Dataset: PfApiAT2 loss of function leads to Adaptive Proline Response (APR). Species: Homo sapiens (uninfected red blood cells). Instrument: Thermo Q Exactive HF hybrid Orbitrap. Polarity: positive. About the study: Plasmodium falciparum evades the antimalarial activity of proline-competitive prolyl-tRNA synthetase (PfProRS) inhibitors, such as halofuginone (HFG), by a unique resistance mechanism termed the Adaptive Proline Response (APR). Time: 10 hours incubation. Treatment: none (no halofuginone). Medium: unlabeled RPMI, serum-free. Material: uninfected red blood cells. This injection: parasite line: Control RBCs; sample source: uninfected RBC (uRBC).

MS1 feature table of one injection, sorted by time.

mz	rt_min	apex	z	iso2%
187.218	8.48	2.4e5	-	-
236.041	8.49	2.5e5	-	-
105.113	8.49	4.5e5	-	-
313.147	8.49	3.0e5	-	-
191.125	8.50	2.6e5	-	-
291.166	8.50	5.0e5	-	-
198.085	8.51	1.2e6	-	-
161.130	8.51	6.3e5	-	-
182.115	8.51	2.8e5	-	-
70.065	8.51	2.6e5	-	-
172.096	8.51	2.4e5	-	-
220.067	8.51	2.4e5	-	-
214.078	8.52	2.9e5	-	-
186.212	8.52	5.0e5	-	-
143.959	8.54	8.9e5	-	-
200.051	8.54	8.0e5	-	-
186.229	8.54	4.1e5	-	-
203.219	8.55	2.7e5	-	-
186.213	8.56	4.8e5	-	-
341.168	8.56	3.8e5	1	-
158.154	8.56	3.1e5	-	-
357.141	8.56	3.0e5	1	-
144.982	8.56	1.6e6	-	-
182.079	8.56	1.6e6	1	-
75.100	8.56	5.7e5	-	-
214.079	8.56	2.8e5	-	-
118.086	8.57	1.1e6	-	-
220.148	8.57	4.3e5	-	-
105.111	8.57	1.3e6	-	-
216.063	8.57	9.9e5	1	-
186.230	8.57	4.6e5	-	-
146.980	8.58	7.2e5	-	-
190.143	8.58	5.6e5	-	-
215.089	8.58	2.7e5	-	-
238.045	8.59	2.7e5	-	-
126.128	8.59	3.0e5	-	-
83.060	8.60	4.4e5	-	-
165.113	8.60	3.6e5	-	-
149.023	8.60	3.1e5	-	-
146.165	8.60	8.3e5	-	-
163.123	8.61	6.2e5	1	-
145.954	8.61	3.3e5	-	-
187.218	8.61	2.6e5	-	-
148.097	8.61	4.9e5	-	-
139.988	8.61	4.7e5	-	-
214.081	8.61	2.9e5	-	-
292.132	8.61	6.6e5	1	-
161.969	8.62	5.2e5	-	-
330.088	8.62	4.4e5	1	9
118.086	8.62	2.1e6	1	-
214.100	8.63	3.2e5	-	-
104.071	8.64	9.9e5	-	-
226.012	8.64	2.7e5	-	-
243.170	8.64	6.5e5	1	-
186.981	8.64	6.0e5	-	-
186.213	8.64	4.9e5	-	-
184.986	8.65	1.4e6	-	-
163.133	8.65	1.5e6	-	-
140.996	8.65	5.1e5	-	-
217.107	8.65	3.9e5	-	-
167.013	8.65	2.6e5	-	-
123.081	8.65	7.7e5	-	-
118.086	8.66	1.6e6	-	-
186.213	8.66	4.3e5	-	-
440.138	8.67	3.8e5	-	-
182.058	8.68	3.2e5	-	-
124.087	8.69	2.2e6	-	-
94.045	8.70	1.3e6	-	-
124.087	8.70	2.2e6	-	-
129.066	8.70	1.8e6	-	-
82.537	8.70	1.3e6	-	-
132.077	8.71	1.5e6	-	-
83.536	8.71	2.9e5	-	-
288.289	8.71	2.8e5	-	-
147.076	8.71	4.6e5	-	-
121.966	8.71	2.7e5	-	-
94.045	8.72	2.1e6	-	-
100.024	8.72	6.1e5	-	-
218.983	8.72	5.7e5	-	-
186.213	8.72	4.6e5	-	-
214.079	8.72	3.3e5	-	-
210.196	8.72	2.4e5	-	-
82.014	8.72	1.3e6	-	-
286.958	8.72	3.3e5	-	-
94.545	8.72	2.9e5	-	-
230.140	8.72	2.5e5	-	-
144.982	8.73	1.5e6	1	-
130.086	8.73	1.3e6	-	-
268.960	8.73	8.3e5	1	30
123.041	8.73	7.1e5	-	-
170.046	8.73	4.6e5	-	-
291.976	8.73	4.4e5	-	-
355.979	8.73	4.0e5	1	39
202.144	8.73	2.7e6	1	-
94.045	8.73	2.2e6	1	-
223.989	8.73	2.1e6	-	-
192.061	8.73	1.9e6	1	16
82.537	8.73	1.8e6	-	-
246.133	8.73	6.9e5	1	-
225.986	8.73	6.7e5	-	-
224.989	8.73	5.9e5	-	-
200.973	8.73	3.5e5	-	-
83.037	8.73	2.8e5	-	-
161.980	8.73	2.7e5	-	-
103.956	8.73	2.6e5	-	-
250.949	8.73	2.3e5	-	-
95.044	8.74	3.5e5	-	-
71.029	8.74	3.4e5	-	-
239.016	8.74	3.0e5	-	-
84.011	8.74	2.4e5	-	-
146.030	8.74	1.7e6	-	-
243.997	8.74	1.6e6	-	-
148.027	8.74	2.7e5	-	-
86.992	8.74	2.4e5	-	-
168.113	8.75	5.6e5	-	-
91.542	8.75	3.2e5	-	-
214.098	8.75	3.0e5	-	-
293.971	8.75	2.5e5	-	-
216.096	8.75	2.4e5	-	-
203.007	8.75	7.4e5	-	-
85.028	8.75	6.3e5	-	-
179.990	8.75	5.6e5	-	-
154.036	8.75	2.9e5	-	-
181.988	8.75	2.8e5	-	-
145.049	8.76	1.7e6	-	-
186.230	8.76	4.0e5	-	-
177.131	8.76	1.1e6	-	-
118.065	8.76	8.5e5	-	-
83.060	8.77	6.0e5	-	-
85.028	8.77	1.3e6	-	-
130.017	8.78	2.3e6	-	-
186.149	8.78	1.4e6	1	-
166.053	8.78	5.2e5	-	-
146.092	8.79	4.6e5	-	-
94.546	8.79	2.5e5	-	-
85.028	8.79	2.3e6	-	-
85.027	8.79	6.0e5	-	-
186.230	8.79	3.9e5	-	-
100.111	8.79	3.6e5	-	-
183.005	8.79	9.6e5	-	-
212.074	8.79	2.7e5	-	-
140.961	8.80	4.0e5	-	-
167.031	8.81	1.3e6	-	-
214.143	8.81	3.7e5	-	-
445.194	8.81	6.3e5	-	-
407.238	8.82	2.8e6	1	-
203.793	8.82	7.6e5	-	-
204.456	8.82	7.4e5	-	-
102.090	8.82	4.6e5	-	-
100.111	8.82	4.6e5	-	-
429.220	8.83	2.3e6	1	-
632.335	8.83	8.8e5	1	-
144.102	8.83	1.0e6	-	-
77.038	8.83	2.4e5	-	-
89.060	8.83	2.5e5	-	-
118.123	8.86	2.5e5	-	-
230.113	8.87	7.1e5	-	-
123.081	8.87	6.3e5	-	-
144.982	8.87	1.2e6	-	-
102.034	8.87	2.5e5	-	-
118.086	8.88	1.7e6	-	-
87.044	8.88	4.4e5	-	-
353.219	8.89	6.2e5	-	-
214.079	8.89	3.2e5	-	-
215.088	8.89	2.9e5	-	-
146.319	8.91	4.3e5	-	-
208.039	8.91	3.2e5	-	-
184.073	8.91	2.7e5	-	-
87.044	8.91	8.5e5	-	-
185.023	8.91	5.4e5	-	-
168.099	8.91	4.9e5	-	-
186.213	8.91	4.4e5	-	-
109.026	8.92	2.9e5	-	-
200.201	8.93	2.6e5	-	-
102.034	8.93	7.3e5	-	-
396.261	8.93	2.5e5	-	-
152.947	8.94	7.2e5	-	-
187.218	8.94	3.3e5	-	-
288.289	8.94	2.9e5	-	-
193.973	8.94	2.7e5	-	-
279.158	8.94	2.6e5	-	-
230.140	8.94	2.5e5	-	-
335.313	8.94	1.5e6	1	-
111.039	8.94	7.0e5	-	-
181.988	8.94	4.0e5	-	-
216.096	8.95	2.4e5	-	-
232.928	8.96	6.2e5	-	-
203.139	8.96	4.2e5	-	-
122.547	8.96	1.1e6	-	-
214.917	8.96	6.6e5	-	-
255.944	8.96	4.8e5	-	-
126.990	8.96	4.5e5	-	-
195.968	8.96	3.7e5	-	-
250.938	8.97	2.5e5	-	-
190.132	8.97	2.4e5	-	-
185.098	8.97	3.8e5	-	-
129.979	8.97	3.7e5	-	-
99.531	8.97	3.0e5	-	-
248.149	8.98	2.1e6	1	-
161.879	8.98	9.1e5	-	-
